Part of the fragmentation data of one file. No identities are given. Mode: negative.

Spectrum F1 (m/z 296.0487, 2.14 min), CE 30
72.545 ... 0.62; 96.859 ... 1.00; 134.030 ... 0.35

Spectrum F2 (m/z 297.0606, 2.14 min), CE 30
75.006 ... 0.10; 89.022 ... 0.03; 96.862 ... 0.04; 135.027 ... 1.00; 161.022 ... 0.04; 179.032 ... 0.03

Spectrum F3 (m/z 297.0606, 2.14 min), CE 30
75.006 ... 0.10; 96.861 ... 0.04; 135.027 ... 1.00; 179.033 ... 0.04

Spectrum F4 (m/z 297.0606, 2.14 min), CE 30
72.698 ... 0.08; 75.006 ... 0.12; 96.863 ... 0.09; 135.027 ... 1.00

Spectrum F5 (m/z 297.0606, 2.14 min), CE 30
96.862 ... 0.28; 135.027 ... 1.00

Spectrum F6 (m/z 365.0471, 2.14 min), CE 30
96.863 ... 0.60; 179.031 ... 0.47; 201.014 ... 0.82; 319.040 ... 1.00

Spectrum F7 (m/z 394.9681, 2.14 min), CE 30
72.970 ... 0.65; 96.861 ... 1.00; 116.925 ... 0.65

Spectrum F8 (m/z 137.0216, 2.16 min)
133.026 ... 0.03; 135.027 ... 0.17; 137.022 ... 1.00

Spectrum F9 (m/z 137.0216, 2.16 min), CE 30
81.032 ... 0.01; 93.032 ... 0.02; 108.019 ... 0.04; 109.027 ... 0.04; 119.011 ... 0.01; 137.022 ... 1.00

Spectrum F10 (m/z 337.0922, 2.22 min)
163.037 ... 0.02; 337.092 ... 1.00

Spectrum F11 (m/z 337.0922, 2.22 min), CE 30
119.047 ... 0.48; 155.032 ... 0.02; 163.037 ... 1.00; 173.043 ... 0.03; 191.054 ... 0.08; 337.091 ... 0.07

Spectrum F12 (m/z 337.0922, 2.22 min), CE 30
96.858 ... 0.06; 119.047 ... 0.29; 163.037 ... 1.00; 173.043 ... 0.04; 191.053 ... 0.19; 337.091 ... 0.18
